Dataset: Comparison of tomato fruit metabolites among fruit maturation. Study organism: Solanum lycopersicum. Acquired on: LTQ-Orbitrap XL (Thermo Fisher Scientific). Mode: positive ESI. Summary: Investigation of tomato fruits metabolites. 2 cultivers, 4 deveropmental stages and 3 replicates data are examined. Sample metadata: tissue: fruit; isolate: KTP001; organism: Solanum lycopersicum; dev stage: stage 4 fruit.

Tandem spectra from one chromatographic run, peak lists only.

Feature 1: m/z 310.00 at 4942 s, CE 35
309.90 : 100; 281.86 : 92; 267.82 : 41; 245.99 : 34; 243.95 : 17; 203.91 : 9; 201.92 : 5; 246.96 : 4; 208.93 : 3; 245.16 : 3;
207.97 : 3; 292.12 : 2; 209.99 : 2; 176.86 : 2; 224.92 : 1; 217.86 : 1; 210.95 : 1

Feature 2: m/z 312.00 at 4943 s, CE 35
283.97 : 100; 311.89 : 88; 245.89 : 41; 269.89 : 40; 248.00 : 18; 294.15 : 14; 203.90 : 10; 246.89 : 7; 271.05 : 6; 176.92 : 4;
205.86 : 3; 208.21 : 3; 248.95 : 3; 113.95 : 3; 181.81 : 2; 267.12 : 2; 243.85 : 2; 295.19 : 2; 275.26 : 2; 210.11 : 2;
179.09 : 2; 210.93 : 2; 265.99 : 1; 212.96 : 1; 252.60 : 1; 253.49 : 1; 302.64 : 1; 219.34 : 1

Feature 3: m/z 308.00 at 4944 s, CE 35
307.92 : 100; 279.94 : 94; 243.95 : 47; 265.92 : 39; 201.86 : 13; 244.95 : 8; 290.08 : 6; 209.00 : 4; 208.02 : 4; 174.90 : 2;
280.97 : 2; 179.87 : 2; 290.99 : 1; 237.81 : 1; 215.85 : 1

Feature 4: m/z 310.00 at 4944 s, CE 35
309.93 : 100; 281.85 : 92; 267.82 : 43; 245.95 : 35; 243.91 : 17; 203.83 : 10; 201.88 : 4; 246.93 : 4; 291.97 : 3; 245.04 : 3;
207.93 : 3; 208.84 : 3; 209.94 : 2; 176.99 : 2; 179.89 : 2; 210.98 : 2; 224.94 : 1; 239.91 : 1; 268.82 : 1; 293.08 : 1;
174.84 : 1; 242.02 : 1

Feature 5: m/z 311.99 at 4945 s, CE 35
283.87 : 100; 311.92 : 98; 269.86 : 49; 245.90 : 43; 247.92 : 16; 294.03 : 16; 203.85 : 13; 205.77 : 5; 246.85 : 5; 285.06 : 4;
209.92 : 3; 270.92 : 3; 294.94 : 3; 176.74 : 3; 266.40 : 3; 208.88 : 2; 275.42 : 2; 182.04 : 2; 242.00 : 2; 156.00 : 2;
210.91 : 2; 248.91 : 2; 239.22 : 2; 197.98 : 2; 234.04 : 2; 249.78 : 1; 276.13 : 1; 253.02 : 1

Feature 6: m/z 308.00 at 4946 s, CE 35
307.90 : 100; 279.91 : 81; 243.89 : 51; 265.83 : 36; 201.91 : 13; 244.99 : 8; 290.09 : 7; 208.96 : 4; 207.90 : 4; 180.01 : 2;
174.91 : 2; 222.88 : 1; 281.03 : 1; 266.87 : 1; 271.95 : 1; 272.93 : 1

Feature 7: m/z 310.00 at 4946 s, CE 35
309.94 : 100; 281.88 : 90; 267.88 : 41; 245.94 : 34; 243.94 : 16; 203.88 : 10; 245.31 : 5; 201.94 : 3; 246.96 : 3; 207.97 : 3;
292.17 : 3; 208.99 : 2; 176.99 : 2; 209.98 : 1; 179.79 : 1; 292.92 : 1; 282.87 : 1; 239.96 : 1; 174.89 : 1

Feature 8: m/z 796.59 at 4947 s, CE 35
618.39 : 100; 617.77 : 31; 600.39 : 26; 779.78 : 18; 737.09 : 13; 762.34 : 9; 495.22 : 9; 599.41 : 7; 737.77 : 7; 764.95 : 7;
339.01 : 6; 526.31 : 6; 754.79 : 5; 381.46 : 5; 744.44 : 5; 754.00 : 5; 544.17 : 5; 397.18 : 4; 335.26 : 4; 609.32 : 4;
765.61 : 4; 707.52 : 4; 261.05 : 3; 777.90 : 3; 531.38 : 3; 422.31 : 3; 520.25 : 3; 406.36 : 3

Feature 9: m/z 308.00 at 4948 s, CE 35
307.93 : 100; 279.96 : 82; 243.96 : 52; 265.82 : 37; 201.89 : 15; 245.07 : 8; 290.08 : 6; 208.99 : 5; 207.98 : 4; 180.01 : 2;
266.86 : 2; 174.82 : 2; 280.83 : 2; 237.92 : 1; 240.00 : 1; 222.88 : 1

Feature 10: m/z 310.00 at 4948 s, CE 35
309.91 : 100; 281.89 : 93; 267.82 : 41; 245.90 : 39; 243.98 : 18; 203.84 : 11; 201.88 : 5; 292.01 : 4; 247.05 : 4; 208.96 : 3;
207.97 : 3; 176.96 : 2; 210.98 : 2; 210.12 : 2; 282.93 : 1; 174.86 : 1; 217.95 : 1; 224.95 : 1; 180.04 : 1; 240.00 : 1

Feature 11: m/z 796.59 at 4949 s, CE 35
618.36 : 100; 600.36 : 13; 761.61 : 10; 617.44 : 10; 739.35 : 8; 744.20 : 8; 779.62 : 7; 788.92 : 6; 340.26 : 6; 379.65 : 6;
679.60 : 5; 635.46 : 5; 419.39 : 5; 337.09 : 5; 616.62 : 5; 753.23 : 5; 371.24 : 4; 718.21 : 4; 263.58 : 4; 339.15 : 4;
514.52 : 4; 301.00 : 4; 720.91 : 4; 349.42 : 4; 750.95 : 3; 434.52 : 3; 587.76 : 3; 730.51 : 3

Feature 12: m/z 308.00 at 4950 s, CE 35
307.93 : 100; 279.92 : 98; 243.92 : 53; 265.87 : 43; 201.93 : 17; 244.89 : 9; 209.01 : 5; 290.19 : 5; 207.88 : 4; 174.95 : 4;
281.09 : 2; 179.93 : 2; 222.84 : 2; 238.03 : 1; 163.91 : 1; 216.04 : 1; 289.43 : 1

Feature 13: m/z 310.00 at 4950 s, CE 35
309.90 : 100; 281.85 : 92; 267.81 : 43; 245.86 : 34; 244.05 : 17; 203.92 : 9; 246.97 : 6; 292.17 : 4; 201.81 : 4; 209.04 : 3;
176.95 : 2; 207.97 : 2; 180.06 : 1; 210.11 : 1; 269.05 : 1; 211.06 : 1

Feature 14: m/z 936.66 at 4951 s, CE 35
339.29 : 100; 594.65 : 93; 313.14 : 80; 577.38 : 24; 595.42 : 24; 756.78 : 15; 916.13 : 9; 757.49 : 8; 876.79 : 7; 482.25 : 7;
445.05 : 7; 919.14 : 7; 908.44 : 7; 592.64 : 6; 882.55 : 6; 390.01 : 6; 722.61 : 6; 270.93 : 6; 626.15 : 5; 918.40 : 5;
755.25 : 5; 376.15 : 4; 561.08 : 4; 792.65 : 4; 762.71 : 4; 467.08 : 4; 745.85 : 4; 366.15 : 4

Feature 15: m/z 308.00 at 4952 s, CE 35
307.93 : 100; 279.89 : 98; 243.90 : 50; 265.86 : 40; 201.86 : 16; 244.99 : 9; 290.18 : 5; 208.99 : 5; 208.00 : 4; 174.88 : 3;
180.00 : 2; 222.73 : 2; 280.96 : 2; 238.08 : 1; 195.13 : 1

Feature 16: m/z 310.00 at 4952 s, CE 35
309.89 : 100; 281.88 : 92; 267.84 : 37; 245.96 : 34; 243.99 : 17; 203.83 : 9; 246.97 : 5; 292.10 : 4; 201.91 : 3; 208.06 : 3;
210.10 : 2; 211.07 : 2; 209.04 : 2; 283.03 : 2; 244.87 : 1; 224.85 : 1; 176.92 : 1; 268.96 : 1; 180.01 : 1

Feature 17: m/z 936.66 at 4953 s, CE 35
313.21 : 100; 595.05 : 74; 577.41 : 70; 339.10 : 60; 594.30 : 22; 756.38 : 17; 908.41 : 10; 396.06 : 9; 757.05 : 9; 378.31 : 8;
663.18 : 7; 738.87 : 5; 768.74 : 5; 792.58 : 5; 921.29 : 5; 309.80 : 4; 878.53 : 4; 900.83 : 4; 890.23 : 4; 833.29 : 4;
245.50 : 3; 909.46 : 3; 802.05 : 3; 679.58 : 2; 723.13 : 2; 920.52 : 2; 532.92 : 2; 559.21 : 2

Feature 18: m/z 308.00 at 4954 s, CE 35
307.89 : 100; 279.86 : 96; 243.85 : 54; 265.83 : 43; 201.89 : 16; 290.10 : 6; 245.03 : 5; 207.96 : 4; 208.95 : 3; 174.88 : 3;
280.89 : 3; 180.03 : 2; 267.02 : 1; 222.96 : 1

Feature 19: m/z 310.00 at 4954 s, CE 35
309.93 : 100; 281.87 : 93; 267.83 : 41; 245.93 : 33; 243.95 : 16; 203.90 : 10; 246.94 : 5; 201.83 : 4; 209.08 : 4; 244.93 : 3;
208.07 : 3; 292.11 : 2; 210.09 : 2; 179.94 : 1; 176.83 : 1; 239.88 : 1; 210.94 : 1; 224.79 : 1

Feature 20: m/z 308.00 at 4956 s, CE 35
307.85 : 100; 279.90 : 94; 243.93 : 50; 265.87 : 39; 201.93 : 15; 290.18 : 7; 245.06 : 6; 208.99 : 5; 207.91 : 4; 179.84 : 2;
174.84 : 2; 280.98 : 1; 237.89 : 1; 287.30 : 1

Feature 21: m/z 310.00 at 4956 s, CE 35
309.88 : 100; 281.89 : 93; 267.85 : 40; 245.94 : 33; 243.93 : 19; 203.81 : 10; 202.02 : 5; 292.02 : 4; 247.06 : 3; 208.97 : 3;
244.99 : 3; 208.04 : 2; 239.85 : 2; 210.90 : 2; 176.96 : 1; 179.98 : 1; 174.91 : 1; 274.12 : 1; 292.96 : 1; 209.97 : 1;
282.96 : 1; 269.00 : 1

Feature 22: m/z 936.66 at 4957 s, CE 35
313.22 : 100; 595.07 : 76; 339.23 : 56; 577.38 : 47; 919.06 : 10; 696.80 : 10; 908.62 : 8; 595.72 : 7; 803.62 : 6; 755.85 : 5;
723.06 : 5; 850.15 : 5; 745.49 : 4; 859.18 : 4; 593.77 : 4; 777.74 : 4; 916.29 : 4; 309.10 : 4; 852.84 : 3; 408.73 : 3;
766.76 : 3; 756.98 : 3; 400.37 : 3; 605.96 : 3; 561.72 : 3; 264.78 : 3; 615.52 : 3; 448.87 : 2

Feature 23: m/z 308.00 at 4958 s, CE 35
307.91 : 100; 279.92 : 86; 243.97 : 52; 265.81 : 36; 201.89 : 11; 289.95 : 9; 244.96 : 8; 208.93 : 4; 207.91 : 4; 174.91 : 2;
280.98 : 2; 237.93 : 1; 216.04 : 1; 272.02 : 1

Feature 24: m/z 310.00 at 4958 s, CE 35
309.91 : 100; 281.91 : 99; 267.84 : 40; 245.96 : 35; 244.01 : 17; 203.84 : 9; 292.06 : 5; 201.83 : 5; 246.94 : 3; 209.02 : 3;
207.96 : 2; 176.82 : 2; 245.00 : 2; 239.88 : 2; 209.99 : 2; 174.84 : 1; 179.78 : 1; 224.90 : 1; 282.90 : 1

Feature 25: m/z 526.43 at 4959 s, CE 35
327.07 : 100; 508.93 : 56; 176.91 : 2; 239.02 : 1; 283.24 : 1

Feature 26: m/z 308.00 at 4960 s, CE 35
279.95 : 100; 307.90 : 97; 243.94 : 50; 265.88 : 40; 201.93 : 15; 290.05 : 8; 245.01 : 6; 207.97 : 4; 209.04 : 3; 281.02 : 2;
174.89 : 2; 222.89 : 1; 237.84 : 1; 290.97 : 1

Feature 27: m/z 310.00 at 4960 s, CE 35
309.90 : 100; 281.87 : 92; 267.83 : 39; 245.96 : 37; 243.92 : 19; 203.89 : 11; 246.85 : 5; 201.86 : 4; 207.98 : 4; 292.06 : 4;
244.90 : 2; 208.96 : 2; 176.77 : 2; 210.02 : 2; 240.01 : 1; 180.04 : 1; 174.65 : 1; 210.90 : 1; 224.88 : 1

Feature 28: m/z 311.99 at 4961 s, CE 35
312.01 : 100; 283.89 : 91; 269.78 : 39; 245.87 : 36; 248.04 : 19; 294.04 : 16; 203.85 : 12; 246.92 : 8; 205.70 : 8; 295.04 : 5;
209.78 : 3; 176.94 : 3; 265.97 : 3; 243.93 : 3; 181.96 : 3; 178.90 : 3; 302.90 : 2; 270.82 : 2; 150.96 : 2; 156.00 : 2;
211.96 : 2; 275.95 : 1; 248.94 : 1; 210.96 : 1; 208.11 : 1; 237.01 : 1; 281.09 : 1; 111.86 : 1

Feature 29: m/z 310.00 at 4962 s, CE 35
309.91 : 100; 281.90 : 91; 267.79 : 38; 245.97 : 33; 244.00 : 15; 203.87 : 9; 247.01 : 5; 245.21 : 5; 209.03 : 4; 201.87 : 4;
208.01 : 3; 292.07 : 3; 209.89 : 2; 176.87 : 2; 224.89 : 1; 239.88 : 1; 210.96 : 1

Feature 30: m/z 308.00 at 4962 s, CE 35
307.95 : 100; 279.92 : 84; 243.93 : 47; 265.90 : 33; 201.83 : 12; 245.00 : 8; 289.98 : 5; 209.03 : 4; 208.06 : 4; 174.85 : 2;
180.00 : 2; 281.10 : 1

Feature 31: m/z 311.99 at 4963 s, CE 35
311.90 : 100; 283.94 : 88; 269.79 : 38; 245.91 : 32; 247.91 : 21; 203.84 : 11; 294.06 : 11; 205.88 : 9; 252.29 : 4; 247.07 : 4;
248.78 : 4; 294.94 : 4; 275.42 : 3; 270.90 : 3; 178.91 : 3; 210.18 : 3; 267.06 : 3; 241.85 : 2; 176.89 : 2; 253.96 : 2;
276.19 : 2; 226.92 : 2; 289.13 : 2; 221.20 : 2; 266.32 : 2; 238.11 : 2; 219.89 : 1; 155.93 : 1

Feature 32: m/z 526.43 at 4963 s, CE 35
327.09 : 100; 508.97 : 62; 176.92 : 2; 239.00 : 2; 414.15 : 1

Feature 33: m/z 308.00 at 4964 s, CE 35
307.91 : 100; 279.88 : 86; 243.92 : 52; 265.83 : 40; 201.84 : 14; 244.96 : 9; 290.04 : 7; 208.99 : 4; 207.97 : 4; 280.96 : 3;
174.96 : 2; 237.92 : 1; 266.91 : 1; 222.81 : 1; 179.94 : 1

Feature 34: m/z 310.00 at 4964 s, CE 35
281.93 : 100; 309.91 : 100; 267.83 : 50; 245.89 : 32; 243.96 : 18; 203.80 : 10; 201.85 : 6; 292.01 : 4; 246.91 : 4; 245.21 : 3;
207.90 : 3; 209.03 : 2; 176.90 : 2; 209.95 : 2; 239.84 : 1; 224.90 : 1

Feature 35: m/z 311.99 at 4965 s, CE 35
283.93 : 100; 311.95 : 77; 269.83 : 39; 245.96 : 23; 248.00 : 16; 293.98 : 11; 203.85 : 9; 247.05 : 6; 208.91 : 5; 210.06 : 4;
205.91 : 4; 294.89 : 4; 267.03 : 3; 275.96 : 3; 282.04 : 3; 207.86 : 2; 284.93 : 2; 248.94 : 2; 156.01 : 2; 211.03 : 2;
266.00 : 2; 113.86 : 2; 122.90 : 1; 224.38 : 1; 270.52 : 1; 179.87 : 1; 135.14 : 1; 178.78 : 1

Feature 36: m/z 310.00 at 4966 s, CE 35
281.92 : 100; 309.90 : 98; 267.80 : 43; 245.98 : 33; 243.92 : 15; 203.88 : 9; 201.88 : 5; 247.04 : 5; 292.10 : 4; 207.95 : 3;
245.04 : 3; 209.02 : 2; 210.09 : 2; 224.93 : 2; 268.95 : 1; 176.95 : 1; 239.89 : 1; 179.92 : 1; 242.00 : 1; 211.11 : 1

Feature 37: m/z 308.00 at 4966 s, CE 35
307.90 : 100; 279.90 : 86; 243.97 : 50; 265.83 : 40; 201.91 : 13; 245.02 : 8; 290.09 : 7; 209.05 : 4; 207.99 : 3; 174.83 : 2;
216.02 : 1; 280.96 : 1; 180.03 : 1; 237.83 : 1; 290.99 : 1

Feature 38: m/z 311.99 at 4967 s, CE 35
311.94 : 100; 283.92 : 77; 269.99 : 34; 245.90 : 34; 247.92 : 14; 293.98 : 13; 203.88 : 8; 246.96 : 7; 269.33 : 6; 295.04 : 5;
205.84 : 5; 211.07 : 3; 210.15 : 3; 282.38 : 2; 270.84 : 2; 123.09 : 2; 241.92 : 2; 276.24 : 2; 181.98 : 2; 162.78 : 2;
281.32 : 1; 267.06 : 1; 156.03 : 1; 248.99 : 1; 208.84 : 1; 182.98 : 1; 176.60 : 1; 252.07 : 1

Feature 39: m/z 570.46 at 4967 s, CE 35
371.12 : 100; 553.04 : 30; 541.47 : 10; 552.41 : 3; 176.90 : 3; 327.23 : 2; 352.99 : 1; 283.14 : 1; 265.08 : 1

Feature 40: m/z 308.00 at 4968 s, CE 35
307.91 : 100; 279.92 : 90; 243.94 : 53; 265.83 : 40; 201.93 : 14; 244.90 : 8; 290.04 : 6; 208.98 : 4; 208.01 : 4; 174.85 : 2;
281.04 : 2; 272.04 : 2; 239.92 : 1; 105.82 : 1; 179.98 : 1; 216.03 : 1; 222.93 : 1; 237.91 : 1; 266.91 : 1

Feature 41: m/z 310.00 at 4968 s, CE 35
281.94 : 100; 309.91 : 100; 267.85 : 48; 245.84 : 41; 243.93 : 20; 203.89 : 10; 201.89 : 6; 246.98 : 5; 207.92 : 4; 292.10 : 4;
208.91 : 3; 211.06 : 2; 179.95 : 2; 176.80 : 1; 241.97 : 1; 174.91 : 1; 224.98 : 1; 209.91 : 1

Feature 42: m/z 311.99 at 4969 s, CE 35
283.85 : 100; 312.01 : 100; 269.85 : 46; 245.98 : 38; 248.01 : 18; 294.07 : 12; 203.90 : 11; 295.00 : 6; 247.09 : 5; 205.81 : 5;
209.83 : 4; 249.01 : 4; 284.93 : 4; 266.09 : 3; 136.90 : 3; 178.87 : 3; 241.86 : 2; 182.01 : 2; 176.85 : 2; 210.98 : 2;
207.77 : 2; 253.13 : 2; 254.12 : 2; 155.98 : 2; 122.91 : 2; 203.12 : 2; 267.22 : 2; 114.00 : 2

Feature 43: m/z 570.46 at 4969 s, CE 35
371.13 : 100; 553.13 : 28; 541.50 : 10; 552.53 : 5; 177.02 : 3; 561.48 : 2; 221.02 : 2; 265.05 : 1; 283.05 : 1; 327.04 : 1

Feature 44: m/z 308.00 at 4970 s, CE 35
307.92 : 100; 279.88 : 94; 243.92 : 59; 265.83 : 39; 201.93 : 15; 245.04 : 8; 290.02 : 8; 208.89 : 6; 207.94 : 4; 174.89 : 2;
281.01 : 2; 180.07 : 2; 237.95 : 2; 222.86 : 1; 291.11 : 1; 105.89 : 1

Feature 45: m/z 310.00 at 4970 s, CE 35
309.88 : 100; 281.92 : 91; 267.89 : 42; 245.91 : 37; 243.90 : 16; 203.85 : 10; 246.83 : 6; 201.96 : 6; 292.07 : 3; 208.03 : 3;
209.06 : 2; 176.80 : 2; 224.80 : 2; 180.05 : 1; 210.11 : 1; 174.97 : 1; 211.03 : 1

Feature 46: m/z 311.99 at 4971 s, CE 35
283.93 : 100; 311.88 : 98; 245.94 : 45; 269.84 : 39; 247.99 : 19; 294.04 : 17; 203.88 : 7; 246.92 : 6; 294.92 : 5; 205.80 : 4;
209.02 : 3; 253.25 : 3; 207.09 : 3; 270.81 : 2; 266.01 : 2; 109.88 : 2; 208.25 : 2; 252.06 : 2; 210.87 : 2; 284.89 : 2;
250.17 : 1; 155.86 : 1; 181.95 : 1; 249.20 : 1; 281.09 : 1; 276.68 : 1; 256.77 : 1; 176.93 : 1

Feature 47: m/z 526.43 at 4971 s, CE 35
327.11 : 100; 509.03 : 57; 414.25 : 2; 176.88 : 1; 283.11 : 1; 220.81 : 1; 308.95 : 1; 238.98 : 1

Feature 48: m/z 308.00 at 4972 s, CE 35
307.92 : 100; 279.91 : 100; 243.88 : 49; 265.85 : 44; 201.91 : 12; 245.02 : 9; 208.97 : 5; 290.13 : 4; 207.93 : 3; 280.98 : 2;
174.83 : 2; 179.85 : 2; 266.94 : 2; 222.79 : 2; 237.87 : 1

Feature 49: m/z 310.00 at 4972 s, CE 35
309.85 : 100; 281.92 : 96; 267.81 : 43; 245.92 : 37; 243.93 : 19; 203.90 : 9; 201.85 : 7; 244.98 : 4; 247.08 : 3; 292.19 : 3;
208.95 : 3; 208.01 : 3; 239.96 : 2; 209.95 : 2; 176.89 : 1; 174.87 : 1; 210.98 : 1; 224.90 : 1; 283.07 : 1

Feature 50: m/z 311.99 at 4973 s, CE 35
311.95 : 100; 283.83 : 94; 245.99 : 31; 269.75 : 28; 247.92 : 21; 294.19 : 15; 203.81 : 12; 205.88 : 5; 246.99 : 5; 210.94 : 4;
295.12 : 3; 210.11 : 3; 176.78 : 2; 253.98 : 2; 267.01 : 2; 248.96 : 2; 241.93 : 2; 270.68 : 2; 224.03 : 2; 156.09 : 2;
178.66 : 1; 195.11 : 1; 303.18 : 1; 184.12 : 1; 113.89 : 1; 198.84 : 1; 251.99 : 1; 284.78 : 1

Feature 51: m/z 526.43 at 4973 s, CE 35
327.19 : 100; 509.05 : 50; 508.39 : 5; 176.92 : 2; 221.10 : 1; 414.09 : 1
